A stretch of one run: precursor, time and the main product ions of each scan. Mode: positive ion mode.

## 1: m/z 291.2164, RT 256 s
81.051: 22; 99.080: 100; 100.080: 23;
101.100: 25; 107.076: 25; 115.076: 24;
117.089: 61; 157.124: 51; 175.154: 26;
291.218: 60

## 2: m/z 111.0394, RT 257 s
78.891: 96; 78.930: 11; 79.017: 87;
87.003: 100; 88.023: 47; 97.031: 99;
99.013: 67; 102.034: 78; 108.987: 14

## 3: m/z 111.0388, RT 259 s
74.977: 59; 83.048: 55; 87.006: 56;
96.008: 100; 97.027: 100; 98.873: 21;
100.031: 66; 109.033: 59

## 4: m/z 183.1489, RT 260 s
97.968: 66; 112.964: 24; 123.043: 34;
123.078: 43; 131.976: 25; 141.959: 83;
143.960: 22; 151.065: 40; 156.140: 100;
159.966: 42

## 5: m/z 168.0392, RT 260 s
84.960: 70; 89.061: 39; 95.100: 45;
125.984: 100; 131.931: 47; 152.103: 50

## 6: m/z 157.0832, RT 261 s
78.995: 20; 120.946: 26; 124.053: 20;
139.053: 29; 157.086: 100

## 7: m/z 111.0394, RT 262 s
87.004: 47; 96.008: 100; 97.029: 31;
99.009: 55; 107.010: 49

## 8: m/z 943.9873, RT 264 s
141.072: 38; 226.950: 40; 381.916: 45;
432.781: 32; 454.092: 40; 606.986: 47;
660.806: 34; 698.870: 37; 729.980: 34;
943.984: 100

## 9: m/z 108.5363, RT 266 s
87.002: 100; 99.124: 19; 105.141: 39

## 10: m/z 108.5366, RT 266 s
79.649: 18; 97.512: 49; 98.510: 100;
99.772: 10

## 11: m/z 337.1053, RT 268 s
89.061: 48; 145.128: 42; 159.003: 30;
179.056: 35; 236.008: 35; 297.065: 41;
310.929: 32; 315.934: 31; 319.287: 38;
337.107: 100

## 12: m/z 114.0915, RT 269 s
97.065: 8; 114.092: 100

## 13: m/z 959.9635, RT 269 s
321.239: 43; 327.983: 55; 330.895: 65;
460.046: 50; 526.809: 61; 689.206: 45;
842.360: 42; 928.059: 68; 958.036: 43;
959.960: 100

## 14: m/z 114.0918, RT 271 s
102.679: 5; 114.092: 100

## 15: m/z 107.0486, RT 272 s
102.795: 20; 107.049: 100

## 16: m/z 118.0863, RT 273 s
100.023: 22; 118.086: 100

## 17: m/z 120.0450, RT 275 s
84.960: 75; 97.027: 100; 102.967: 88;
113.960: 76

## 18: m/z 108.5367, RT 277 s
97.025: 36; 97.514: 31; 98.511: 100

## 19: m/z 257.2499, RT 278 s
95.085: 40; 109.062: 38; 109.101: 41;
175.112: 49; 200.137: 42; 219.200: 32;
223.066: 100; 224.072: 57; 235.996: 42;
257.249: 89

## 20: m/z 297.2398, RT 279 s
90.974: 29; 131.103: 38; 173.100: 35;
177.117: 29; 194.075: 27; 210.901: 29;
253.181: 34; 271.090: 36; 279.189: 37;
297.238: 100

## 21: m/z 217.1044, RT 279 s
119.106: 33; 129.069: 35; 133.860: 37;
140.996: 33; 151.978: 24; 177.981: 28;
183.107: 41; 194.003: 25; 199.129: 40;
217.106: 100

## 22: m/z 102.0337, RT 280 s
79.018: 56; 79.087: 19; 84.964: 53;
88.024: 100; 91.026: 49; 97.029: 59;
97.094: 13

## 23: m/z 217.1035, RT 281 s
87.058: 47; 91.052: 42; 92.897: 35;
133.922: 41; 153.972: 31; 169.999: 42;
192.950: 38; 193.005: 32; 200.148: 45;
217.106: 100

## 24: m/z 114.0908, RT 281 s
113.030: 15; 114.047: 15; 114.091: 100;
114.142: 3

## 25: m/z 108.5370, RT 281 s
89.510: 31; 96.010: 23; 97.514: 30;
98.512: 100; 105.016: 26; 106.517: 21

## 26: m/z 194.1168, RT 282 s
109.108: 65; 113.966: 51; 132.846: 10;
135.045: 55; 136.073: 100; 154.051: 35;
169.960: 41; 175.141: 42

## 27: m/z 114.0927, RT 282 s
102.009: 15; 114.090: 100

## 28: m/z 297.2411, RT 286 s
158.029: 22; 179.173: 25; 180.904: 32;
208.859: 27; 213.138: 22; 256.943: 31;
257.249: 26; 280.219: 20; 283.029: 31;
297.240: 100

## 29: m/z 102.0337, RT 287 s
79.019: 48; 79.988: 8; 80.897: 14;
82.015: 23; 88.023: 100; 89.951: 15;
97.029: 42

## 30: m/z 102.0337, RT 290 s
79.020: 70; 88.023: 100; 91.025: 21;
91.046: 6; 97.029: 60; 100.027: 28

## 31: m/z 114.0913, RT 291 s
96.025: 13; 114.091: 100

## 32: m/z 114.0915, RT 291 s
96.294: 6; 114.092: 100

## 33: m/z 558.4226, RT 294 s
117.087: 47; 133.093: 53; 173.116: 45;
175.130: 100; 483.343: 46; 486.819: 47;
499.196: 49; 529.162: 49; 541.394: 86;
541.452: 53

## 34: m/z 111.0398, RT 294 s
87.004: 95; 88.023: 100; 97.029: 50;
99.017: 37; 99.112: 8; 100.045: 27;
109.027: 45

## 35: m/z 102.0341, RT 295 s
79.017: 34; 88.022: 100; 92.932: 12;
97.029: 43

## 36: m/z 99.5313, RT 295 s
79.018: 42; 85.082: 21; 97.029: 100

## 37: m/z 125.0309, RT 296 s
92.524: 69; 101.525: 100

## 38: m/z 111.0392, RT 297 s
87.006: 75; 88.024: 74; 97.027: 95;
99.012: 86; 100.029: 100; 101.101: 42

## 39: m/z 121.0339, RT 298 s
79.017: 100; 84.960: 39; 97.991: 58;
99.085: 38; 102.969: 100; 104.004: 39

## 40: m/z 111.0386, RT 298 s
79.018: 36; 87.005: 42; 88.027: 47;
96.010: 100; 97.027: 63; 99.013: 83;
100.947: 37; 106.034: 23; 111.041: 46

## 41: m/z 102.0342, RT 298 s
79.018: 36; 84.960: 23; 88.022: 100;
95.928: 23; 97.028: 46; 100.032: 22

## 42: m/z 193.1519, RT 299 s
82.067: 49; 96.992: 60; 97.991: 51;
123.114: 41; 131.030: 41; 133.929: 71;
167.064: 50; 175.017: 50; 175.144: 71;
176.982: 100

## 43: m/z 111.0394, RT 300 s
74.973: 84; 87.002: 71; 88.021: 82;
90.011: 66; 96.008: 100; 99.023: 69;
100.035: 60; 109.037: 79

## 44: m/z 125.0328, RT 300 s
92.522: 47; 101.528: 80; 125.032: 100

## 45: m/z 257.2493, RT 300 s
185.038: 37; 187.001: 58; 188.963: 57;
221.032: 47; 239.011: 36; 255.155: 53;
257.246: 100

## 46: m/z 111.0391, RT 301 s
79.015: 37; 87.004: 39; 88.020: 38;
96.010: 51; 98.013: 13; 99.012: 100;
99.104: 17; 100.041: 33; 100.884: 15;
108.019: 58

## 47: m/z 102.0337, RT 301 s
79.016: 59; 84.956: 20; 87.887: 11;
88.023: 100; 88.047: 4; 92.088: 4;
97.028: 91; 98.066: 17; 99.997: 22

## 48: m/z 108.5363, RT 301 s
90.949: 79; 98.013: 100; 99.947: 86;
102.955: 91

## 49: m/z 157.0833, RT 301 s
113.059: 21; 114.752: 14; 117.197: 2;
153.437: 8; 157.083: 100

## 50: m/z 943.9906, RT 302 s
107.973: 34; 137.051: 31; 159.023: 27;
215.181: 27; 269.195: 31; 382.993: 25;
439.452: 26; 778.837: 26; 881.320: 26;
943.986: 100

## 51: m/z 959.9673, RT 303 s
241.114: 46; 418.849: 54; 507.138: 42;
576.540: 63; 681.945: 37; 701.905: 38;
860.820: 39; 862.804: 41; 936.849: 38;
959.955: 100

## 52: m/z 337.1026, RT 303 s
87.043: 19; 173.134: 22; 178.015: 25;
237.057: 22; 255.114: 22; 285.160: 22;
288.101: 28; 296.983: 25; 319.280: 19;
337.103: 100

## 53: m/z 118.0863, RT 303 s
109.101: 15; 118.086: 100

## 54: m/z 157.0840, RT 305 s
82.076: 17; 99.045: 16; 117.963: 24;
125.033: 20; 138.060: 22; 144.046: 23;
147.054: 32; 157.082: 100

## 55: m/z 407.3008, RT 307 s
80.951: 36; 99.080: 59; 115.074: 62;
157.124: 100; 175.144: 36; 215.163: 52;
233.180: 52; 357.234: 38; 388.107: 35;
407.296: 89

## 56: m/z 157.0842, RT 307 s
127.156: 12; 137.969: 16; 139.980: 15;
147.065: 19; 157.084: 100

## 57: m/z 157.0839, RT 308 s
138.117: 19; 139.860: 9; 157.086: 100

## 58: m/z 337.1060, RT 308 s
85.103: 56; 162.859: 55; 262.892: 50;
269.956: 61; 294.126: 39; 315.104: 49;
316.150: 100; 319.275: 91; 329.194: 49;
335.285: 57

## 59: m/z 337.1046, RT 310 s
97.997: 78; 186.930: 69; 216.963: 46;
291.129: 61; 296.969: 63; 303.302: 96;
309.227: 77; 319.282: 32; 332.227: 100;
335.307: 49

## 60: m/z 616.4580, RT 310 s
99.080: 25; 175.136: 26; 221.147: 26;
291.228: 41; 300.904: 26; 362.075: 33;
562.138: 39; 599.425: 27; 613.285: 32;
616.455: 100

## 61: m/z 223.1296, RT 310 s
113.968: 30; 124.099: 41; 149.022: 25;
153.977: 28; 181.014: 24; 200.970: 31;
202.104: 66; 206.824: 23; 216.966: 32;
223.129: 100

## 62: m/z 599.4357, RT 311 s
117.089: 82; 118.097: 43; 148.050: 47;
175.131: 100; 176.142: 39; 193.145: 50;
552.017: 45; 562.487: 38; 567.472: 49;
599.442: 55

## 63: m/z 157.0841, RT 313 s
125.067: 14; 129.067: 12; 157.084: 100

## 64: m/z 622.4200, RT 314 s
195.955: 30; 221.177: 24; 234.855: 23;
288.929: 29; 343.069: 27; 471.735: 25;
481.252: 25; 491.180: 27; 523.270: 24;
622.420: 100

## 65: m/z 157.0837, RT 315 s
84.230: 12; 93.191: 15; 125.548: 21;
131.465: 2; 147.702: 13; 152.714: 22;
155.525: 8; 157.085: 100

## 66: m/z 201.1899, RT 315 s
128.945: 78; 129.949: 91; 156.979: 76;
158.965: 64; 159.136: 87; 166.059: 87;
178.119: 72; 180.015: 69; 182.991: 85;
191.057: 100

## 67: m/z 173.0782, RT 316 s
114.095: 31; 131.032: 52; 148.978: 19;
150.916: 32; 155.107: 36; 160.924: 28;
160.942: 11; 160.982: 49; 173.078: 100

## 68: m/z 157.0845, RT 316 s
102.087: 4; 126.056: 23; 147.060: 16;
157.083: 100

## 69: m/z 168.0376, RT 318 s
86.967: 65; 89.940: 41; 114.900: 29;
147.056: 65; 151.016: 55; 151.101: 100

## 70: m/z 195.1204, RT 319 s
75.025: 18; 93.036: 22; 111.080: 20;
135.063: 18; 136.064: 18; 153.077: 19;
153.980: 15; 177.112: 37; 178.107: 25;
195.121: 100

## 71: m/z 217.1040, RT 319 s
75.025: 32; 93.036: 20; 134.976: 19;
135.063: 100; 153.074: 60; 177.108: 59;
195.119: 74; 195.155: 14; 196.122: 19;
217.105: 50

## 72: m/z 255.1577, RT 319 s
110.065: 50; 111.079: 43; 147.118: 38;
173.011: 56; 177.114: 43; 212.996: 50;
216.127: 31; 237.127: 39; 239.146: 40;
255.156: 100

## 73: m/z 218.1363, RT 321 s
75.025: 38; 84.961: 13; 121.066: 17;
135.063: 74; 136.062: 13; 153.076: 64;
177.110: 40; 195.120: 100; 195.162: 16;
196.123: 16

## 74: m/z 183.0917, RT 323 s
96.043: 69; 97.970: 49; 142.062: 48;
151.070: 48; 159.969: 56; 160.078: 93;
160.135: 47; 165.025: 51; 172.083: 100;
183.089: 99

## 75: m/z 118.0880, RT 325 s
113.966: 19; 118.086: 100

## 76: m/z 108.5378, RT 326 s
87.002: 38; 97.517: 37; 98.510: 100;
106.519: 39

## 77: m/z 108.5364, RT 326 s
87.002: 29; 88.283: 37; 89.621: 6;
97.516: 39; 98.513: 100

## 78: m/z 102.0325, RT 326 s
79.017: 71; 87.989: 22; 88.023: 100;
88.096: 15; 97.027: 32; 97.958: 28

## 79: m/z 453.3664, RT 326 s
191.052: 26; 195.123: 27; 197.139: 32;
292.355: 28; 293.345: 27; 348.291: 100;
349.289: 45; 365.309: 25; 423.116: 33;
453.370: 94

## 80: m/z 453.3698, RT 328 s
186.094: 37; 192.009: 39; 253.133: 39;
267.866: 36; 279.152: 46; 298.131: 39;
341.230: 38; 348.292: 100; 349.299: 67;
453.369: 72

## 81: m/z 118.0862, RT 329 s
100.999: 13; 118.087: 100

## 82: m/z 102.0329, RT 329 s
79.017: 49; 88.022: 100; 91.031: 41;
97.027: 35

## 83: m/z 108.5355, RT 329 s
88.512: 38; 89.505: 10; 95.510: 21;
97.027: 17; 97.047: 32; 98.512: 100;
100.269: 18; 100.794: 21

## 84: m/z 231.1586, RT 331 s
101.059: 48; 102.067: 43; 129.054: 53;
146.933: 40; 147.065: 50; 171.101: 100;
171.128: 71; 172.099: 59; 191.057: 42;
231.162: 63

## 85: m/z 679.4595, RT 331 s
87.052: 5; 160.140: 4; 175.128: 4;
261.231: 4; 362.820: 4; 363.089: 4;
444.094: 4; 640.350: 4; 644.340: 4;
679.457: 100

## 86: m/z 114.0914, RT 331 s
113.040: 34; 114.042: 40; 114.061: 30;
114.093: 100

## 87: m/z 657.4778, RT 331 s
89.057: 47; 117.091: 86; 118.094: 46;
146.122: 45; 175.139: 68; 176.134: 47;
233.178: 100; 285.704: 45; 431.140: 47;
498.916: 48

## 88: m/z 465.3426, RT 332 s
99.080: 100; 101.095: 50; 115.075: 62;
145.929: 25; 157.122: 94; 159.168: 23;
167.190: 23; 175.134: 22; 215.166: 53;
269.287: 22

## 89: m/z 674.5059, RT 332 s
117.092: 100; 157.123: 32; 159.143: 43;
175.138: 38; 233.178: 38; 350.272: 31;
482.853: 30; 519.860: 30; 575.218: 30;
674.504: 93

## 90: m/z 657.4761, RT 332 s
110.069: 33; 117.089: 100; 157.136: 35;
175.136: 42; 233.177: 50; 348.247: 30;
358.242: 41; 359.172: 30; 506.288: 30;
657.486: 88

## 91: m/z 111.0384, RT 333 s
79.016: 54; 79.064: 18; 87.004: 48;
88.023: 40; 91.029: 52; 96.010: 41;
97.025: 42; 99.015: 100; 109.126: 24;
111.039: 40

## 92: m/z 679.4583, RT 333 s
187.004: 5; 360.873: 6; 422.997: 6;
444.057: 6; 445.789: 5; 472.041: 5;
492.750: 6; 676.518: 5; 677.544: 5;
679.458: 100

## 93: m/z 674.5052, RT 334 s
175.134: 71; 233.179: 34; 482.224: 33;
540.287: 32; 546.766: 35; 559.126: 34;
577.958: 30; 593.237: 37; 657.486: 60;
674.506: 100

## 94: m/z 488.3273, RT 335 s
85.027: 9; 190.066: 7; 364.128: 8;
411.155: 7; 428.667: 7; 445.277: 21;
465.726: 13; 467.212: 8; 468.360: 7;
488.330: 100

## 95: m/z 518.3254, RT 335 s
104.111: 40; 184.073: 100; 185.081: 47;
185.994: 35; 250.858: 38; 290.895: 49;
401.115: 37; 465.726: 56; 507.501: 53;
518.323: 50

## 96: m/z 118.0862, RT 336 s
99.013: 21; 118.086: 100

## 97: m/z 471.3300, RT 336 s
266.985: 21; 290.888: 15; 315.757: 23;
341.223: 15; 345.167: 19; 415.191: 17;
438.223: 16; 448.382: 23; 469.349: 15;
471.327: 100

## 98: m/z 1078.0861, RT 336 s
154.093: 16; 157.082: 100; 157.103: 23;
158.088: 25; 211.028: 12; 353.012: 12;
602.150: 12; 820.690: 12; 1075.510: 15;
1075.532: 16

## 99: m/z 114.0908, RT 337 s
114.092: 100

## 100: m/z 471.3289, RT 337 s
125.031: 20; 145.021: 19; 167.033: 20;
167.175: 19; 203.055: 31; 209.169: 24;
324.346: 20; 324.840: 19; 365.453: 21;
471.328: 100

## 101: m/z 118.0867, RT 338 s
94.143: 18; 118.087: 100

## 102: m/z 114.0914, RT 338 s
106.983: 23; 114.092: 100

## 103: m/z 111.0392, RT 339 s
78.000: 40; 79.023: 54; 87.004: 54;
88.010: 42; 97.027: 100; 99.014: 93;
100.029: 43; 105.041: 59

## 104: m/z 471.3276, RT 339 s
125.131: 39; 238.092: 36; 245.150: 40;
309.227: 32; 370.135: 34; 371.099: 29;
387.687: 37; 430.022: 39; 469.354: 42;
471.326: 100

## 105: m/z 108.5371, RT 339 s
89.960: 40; 96.012: 41; 97.012: 32;
98.512: 100

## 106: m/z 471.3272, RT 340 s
111.119: 100; 140.070: 84; 185.040: 85;
187.003: 79; 252.934: 80; 329.208: 98;
348.286: 77; 392.238: 82; 397.650: 79;
451.098: 89

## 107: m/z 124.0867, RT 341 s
82.028: 63; 84.017: 45; 100.034: 60;
124.088: 100

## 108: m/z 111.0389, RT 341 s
74.977: 47; 79.016: 64; 87.003: 100;
88.023: 55; 97.029: 64; 99.009: 66;
100.033: 62; 102.034: 71; 109.035: 55;
111.041: 43

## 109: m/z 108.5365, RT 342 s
89.503: 38; 98.511: 100; 98.525: 31

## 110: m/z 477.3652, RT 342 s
111.117: 65; 205.006: 36; 306.291: 31;
326.174: 31; 339.887: 36; 359.093: 56;
374.970: 47; 438.165: 34; 459.360: 50;
477.363: 100

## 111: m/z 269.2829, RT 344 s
89.057: 76; 117.995: 80; 125.131: 64;
132.983: 64; 133.059: 74; 200.075: 64;
225.037: 86; 229.217: 84; 251.188: 100;
253.209: 90

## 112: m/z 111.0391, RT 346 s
82.028: 97; 88.023: 81; 97.027: 100;
98.936: 41; 99.011: 80; 100.031: 89;
100.110: 70; 111.037: 98

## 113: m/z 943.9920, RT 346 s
237.149: 44; 345.932: 47; 389.965: 34;
393.271: 41; 472.335: 47; 615.331: 37;
644.064: 35; 765.898: 37; 768.365: 49;
943.994: 100

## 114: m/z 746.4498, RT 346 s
145.052: 44; 146.052: 48; 271.146: 45;
282.912: 46; 325.116: 100; 326.121: 45;
419.110: 49; 432.946: 49; 488.167: 47;
652.700: 50

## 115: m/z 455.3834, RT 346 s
132.095: 25; 158.089: 26; 216.018: 30;
245.191: 26; 342.907: 25; 350.307: 100;
372.161: 25; 378.161: 21; 384.687: 21;
455.378: 39

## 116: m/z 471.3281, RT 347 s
122.085: 13; 145.045: 9; 242.079: 9;
307.256: 10; 327.238: 15; 350.304: 16;
412.773: 10; 421.123: 10; 427.926: 9;
471.328: 100

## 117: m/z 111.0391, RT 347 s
88.021: 19; 98.005: 27; 99.012: 100

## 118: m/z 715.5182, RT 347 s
115.083: 46; 117.090: 91; 175.131: 48;
206.972: 51; 233.172: 100; 276.882: 51;
292.219: 59; 394.868: 59; 511.185: 55;
641.765: 58

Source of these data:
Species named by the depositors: Homo sapiens
Instrument: maXis
Material: personal beauty product
Method: UPLC-Q-TOF maXis positive mode
Study: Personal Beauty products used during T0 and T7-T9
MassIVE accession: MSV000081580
